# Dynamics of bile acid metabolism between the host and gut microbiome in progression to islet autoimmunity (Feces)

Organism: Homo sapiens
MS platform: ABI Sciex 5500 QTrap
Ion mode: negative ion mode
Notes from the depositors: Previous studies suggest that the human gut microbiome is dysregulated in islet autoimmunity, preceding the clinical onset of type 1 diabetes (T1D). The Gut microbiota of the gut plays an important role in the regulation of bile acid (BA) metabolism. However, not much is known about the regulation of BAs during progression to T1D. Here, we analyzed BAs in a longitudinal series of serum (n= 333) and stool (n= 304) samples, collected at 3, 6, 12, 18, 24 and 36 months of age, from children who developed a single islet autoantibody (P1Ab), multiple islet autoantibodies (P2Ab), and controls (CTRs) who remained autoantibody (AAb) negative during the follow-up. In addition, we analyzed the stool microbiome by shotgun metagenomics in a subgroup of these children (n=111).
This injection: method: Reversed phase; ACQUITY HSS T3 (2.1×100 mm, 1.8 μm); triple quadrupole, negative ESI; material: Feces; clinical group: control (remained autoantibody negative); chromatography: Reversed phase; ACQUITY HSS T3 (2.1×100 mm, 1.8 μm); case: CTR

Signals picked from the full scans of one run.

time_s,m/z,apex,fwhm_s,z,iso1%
244,106.904,2.0e2,5,-,-
244,74.002,7.7e1,6,-,-
252,106.902,4.9e2,5,-,-
253,106.900,4.8e2,6,-,-
257,74.002,6.3e1,5,-,-
261,106.902,2.2e3,3,-,-
261,106.900,2.2e3,3,-,-
261,106.903,1.7e3,4,-,-
261,106.904,1.8e3,4,-,-
280,74.002,1.8e2,8,-,-
281,74.003,2.3e2,4,-,-
282,106.905,6.5e2,6,-,-
282,106.903,6.4e2,5,-,-
282,106.902,6.3e2,5,-,-
282,106.900,5.9e2,6,-,-
283,106.904,6.2e2,6,-,-
297,106.905,8.2e2,5,-,-
297,106.902,7.5e2,6,-,-
297,106.906,7.4e2,5,-,-
297,106.903,7.2e2,7,-,-
297,106.900,6.4e2,6,-,-
305,74.003,9.0e1,6,-,-
313,80.002,1.0e3,14,-,-
320,106.905,1.2e2,7,-,-
321,106.901,1.4e2,4,-,-
325,74.003,4.5e2,5,-,-
325,74.004,3.5e2,4,-,-
327,106.901,2.4e2,5,-,-
331,80.002,1.0e3,6,-,-
331,80.003,9.4e2,6,-,-
331,74.005,2.6e2,6,-,-
333,74.003,4.6e2,5,-,-
334,106.905,2.7e2,6,-,-
335,106.906,2.9e2,5,-,-
346,74.005,2.0e2,4,-,-
347,74.004,2.0e2,5,-,-
350,106.901,7.6e3,4,-,-
350,106.907,7.5e3,5,-,-
353,74.007,1.2e3,3,-,-
353,74.008,1.2e3,3,-,-
353,74.005,1.1e3,4,-,-
353,74.006,1.0e3,5,-,-
354,74.004,1.3e3,4,-,-
370,74.009,2.2e2,6,-,-
371,74.005,2.1e2,6,-,-
371,74.006,1.9e2,4,-,-
371,74.008,1.8e2,9,-,-
372,74.007,1.9e2,5,-,-
377,80.003,1.0e3,6,-,-
382,106.900,5.2e2,4,-,-
383,106.907,5.5e2,5,-,-
385,74.005,1.0e2,3,-,-
390,74.009,3.5e2,5,-,-
390,74.006,2.9e2,5,-,-
391,74.008,3.9e2,4,-,-
391,74.007,3.3e2,6,-,-
395,106.900,1.1e2,6,-,-
400,331.200,7.8e1,5,-,-
406,106.907,1.6e2,3,-,-
412,80.004,3.2e3,5,-,-
413,74.009,8.4e1,6,-,-
417,74.010,1.1e2,14,-,-
425,74.011,1.2e2,4,-,-
431,331.200,4.9e1,5,-,-
456,74.011,7.4e1,5,-,-
457,74.012,6.1e1,5,-,-
469,74.012,3.9e2,4,-,-
470,74.011,4.0e2,4,-,-
477,80.005,5.3e2,5,-,-
489,74.002,2.7e1,4,-,-
495,80.005,1.0e3,4,-,-
497,74.012,2.0e2,2,-,-
501,387.200,1.2e2,4,-,-
502,74.003,3.2e2,5,-,-
508,387.201,4.0e2,5,-,-
514,80.005,6.5e2,12,-,-
516,74.003,1.2e2,7,-,-
528,74.003,7.7e1,5,-,-
529,123.100,1.6e2,17,-,-
531,371.200,1.1e4,10,-,-
536,387.201,2.7e3,6,-,-
544,74.004,6.4e1,6,-,-
552,123.100,8.0e4,5,-,-
552,371.200,6.3e2,5,-,-
557,74.004,1.3e3,4,-,-
560,371.200,1.8e3,6,-,-
580,124.002,2.4e2,5,-,-
581,375.300,1.2e2,6,-,-
581,375.301,7.3e1,3,-,-
583,74.004,5.1e1,7,-,-
589,74.005,7.2e1,4,-,-
593,124.002,2.2e2,3,-,-
594,375.300,2.7e1,4,-,-
599,389.200,2.0e3,9,-,-
605,74.005,1.4e2,6,-,-
618,74.005,1.7e2,7,-,-
621,389.200,2.0e3,5,-,-
621,124.002,7.2e1,13,-,-
625,391.301,5.0e3,8,-,-
625,391.304,5.7e3,6,-,-
